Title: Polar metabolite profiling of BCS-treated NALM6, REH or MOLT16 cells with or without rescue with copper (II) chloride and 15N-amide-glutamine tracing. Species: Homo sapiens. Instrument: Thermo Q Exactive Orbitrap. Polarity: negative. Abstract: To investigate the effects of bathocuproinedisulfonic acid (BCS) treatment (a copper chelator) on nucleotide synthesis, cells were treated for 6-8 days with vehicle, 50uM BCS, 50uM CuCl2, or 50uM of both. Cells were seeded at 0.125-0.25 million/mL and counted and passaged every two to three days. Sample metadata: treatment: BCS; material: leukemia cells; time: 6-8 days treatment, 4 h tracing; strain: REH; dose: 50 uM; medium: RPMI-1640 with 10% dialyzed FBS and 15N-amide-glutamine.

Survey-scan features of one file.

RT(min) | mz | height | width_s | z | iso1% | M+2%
8.34 | 71.014 | 1.4e6 | 6 | - | - | -
8.34 | 313.024 | 1.4e6 | 6 | 1 | 9 | -
8.34 | 118.053 | 1.4e6 | 6 | - | - | -
8.34 | 245.044 | 1.3e6 | 4 | - | - | -
8.34 | 104.008 | 1.2e6 | 13 | - | - | -
8.34 | 299.062 | 1.1e6 | 4 | - | - | -
8.34 | 259.978 | 1.1e6 | 7 | - | - | -
8.34 | 181.073 | 1.0e6 | 9 | - | - | -
8.34 | 209.031 | 9.9e5 | 4 | - | - | -
8.34 | 206.032 | 9.5e5 | 6 | - | - | -
8.34 | 291.084 | 9.4e5 | 4 | - | - | -
8.34 | 369.014 | 8.6e5 | 7 | - | - | -
8.34 | 321.045 | 8.0e5 | 4 | - | - | -
8.34 | 349.040 | 8.0e5 | 6 | - | - | -
8.34 | 229.987 | 7.7e5 | 4 | - | - | -
8.34 | 85.030 | 7.1e5 | 6 | - | - | -
8.34 | 329.073 | 7.0e5 | 4 | - | - | -
8.34 | 174.042 | 6.9e5 | 6 | - | - | -
8.34 | 255.234 | 6.3e5 | 7 | - | - | -
8.34 | 212.076 | 6.1e5 | 6 | - | - | -
8.34 | 275.003 | 6.1e5 | 3 | - | - | -
8.34 | 229.977 | 5.7e5 | 3 | - | - | -
8.34 | 354.069 | 4.8e5 | 4 | - | - | -
8.34 | 350.976 | 4.8e5 | 7 | - | - | -
8.34 | 376.051 | 4.7e5 | 9 | - | - | -
8.34 | 418.997 | 4.6e5 | 6 | - | - | -
8.34 | 273.074 | 4.3e5 | 4 | - | - | -
8.34 | 153.032 | 4.2e5 | 6 | - | - | -
8.34 | 229.959 | 4.1e5 | 4 | - | - | -
8.34 | 381.079 | 3.7e5 | 6 | - | - | -
8.34 | 326.074 | 3.7e5 | 4 | - | - | -
8.34 | 459.046 | 3.2e5 | 6 | - | - | -
8.34 | 331.049 | 3.2e5 | 10 | - | - | -
8.34 | 295.013 | 2.9e5 | 6 | - | - | -
8.34 | 234.063 | 2.9e5 | 3 | - | - | -
8.34 | 293.177 | 2.6e5 | 12 | - | - | -
8.34 | 314.052 | 2.6e5 | 4 | - | - | -
8.34 | 189.042 | 2.5e5 | 6 | - | - | -
8.34 | 319.079 | 2.5e5 | 4 | - | - | -
8.34 | 275.980 | 2.5e5 | 7 | - | - | -
8.34 | 393.080 | 2.3e5 | 4 | - | - | -
8.34 | 231.991 | 2.2e5 | 3 | - | - | -
8.34 | 362.085 | 2.2e5 | 4 | - | - | -
8.34 | 242.177 | 2.2e5 | 6 | - | - | -
8.34 | 391.002 | 2.0e5 | 9 | - | - | -
8.34 | 371.029 | 1.9e5 | 9 | - | - | -
8.34 | 290.100 | 1.9e5 | 4 | - | - | -
8.34 | 382.065 | 1.9e5 | 10 | - | - | -
8.34 | 233.031 | 1.8e5 | 4 | - | - | -
8.34 | 261.981 | 1.8e5 | 7 | - | - | -
8.34 | 351.055 | 1.8e5 | 6 | - | - | -
8.34 | 398.957 | 1.7e5 | 4 | - | - | -
8.34 | 338.974 | 1.7e5 | 4 | - | - | -
8.34 | 231.033 | 1.7e5 | 4 | - | - | -
8.34 | 113.026 | 1.6e5 | 7 | - | - | -
8.34 | 481.023 | 1.6e5 | 6 | - | - | -
8.36 | 341.019 | 1.9e6 | 6 | 1 | 14 | 1
8.36 | 336.063 | 1.6e6 | 7 | - | - | -
8.36 | 160.993 | 1.1e6 | 4 | - | - | -
8.36 | 339.074 | 9.3e5 | 7 | 1 | 15 | -
8.36 | 262.062 | 7.9e5 | 4 | - | - | -
8.36 | 664.119 | 7.5e5 | 9 | 1 | 19 | -
8.36 | 291.054 | 6.0e5 | 9 | 1 | 24 | 68
8.36 | 249.043 | 3.3e5 | 9 | - | - | -
8.36 | 283.265 | 3.2e5 | 4 | - | - | -
8.36 | 487.041 | 2.8e5 | 6 | - | - | -
8.36 | 508.035 | 2.7e5 | 4 | - | - | -
8.36 | 259.047 | 2.6e5 | 10 | - | - | -
8.36 | 293.070 | 2.5e5 | 4 | - | - | -
8.36 | 338.079 | 2.3e5 | 9 | - | - | -
8.36 | 343.035 | 2.2e5 | 6 | - | - | -
8.36 | 161.028 | 2.2e5 | 4 | - | - | -
8.36 | 325.096 | 2.0e5 | 3 | - | - | -
8.36 | 325.059 | 2.0e5 | 4 | - | - | -
8.36 | 153.021 | 1.9e5 | 6 | - | - | -
8.36 | 274.057 | 1.8e5 | 9 | - | - | -
8.38 | 335.022 | 1.8e5 | 10 | - | - | -
8.41 | 341.975 | 4.7e5 | 9 | 1 | 16 | -
8.41 | 380.987 | 2.2e5 | 12 | - | - | -
8.41 | 307.030 | 1.8e5 | 7 | - | - | -
8.44 | 351.013 | 3.6e5 | 9 | - | - | -
8.44 | 290.070 | 2.8e5 | 4 | - | - | -
8.44 | 449.076 | 2.4e5 | 7 | - | - | -
8.44 | 239.005 | 2.2e5 | 7 | - | - | -
8.44 | 409.100 | 2.0e5 | 7 | - | - | -
8.44 | 345.075 | 1.9e5 | 7 | - | - | -
8.46 | 336.047 | 2.4e6 | 4 | - | - | -
8.46 | 353.054 | 1.3e6 | 3 | 1 | 13 | -
8.46 | 362.042 | 1.3e6 | 3 | - | - | -
8.46 | 357.059 | 1.3e6 | 6 | 1 | 16 | -
8.46 | 381.049 | 1.2e6 | 3 | - | - | -
8.46 | 334.059 | 1.2e6 | 7 | 1 | 18 | -
8.46 | 362.055 | 9.6e5 | 3 | - | - | -
8.46 | 323.044 | 9.5e5 | 3 | - | - | -
8.46 | 365.054 | 7.5e5 | 4 | - | - | -
8.46 | 288.042 | 6.9e5 | 4 | - | - | -
8.46 | 277.057 | 6.1e5 | 9 | - | - | -
8.46 | 348.058 | 4.9e5 | 6 | - | - | -
8.46 | 291.073 | 4.6e5 | 9 | - | - | -
8.46 | 262.057 | 4.4e5 | 5 | - | - | -
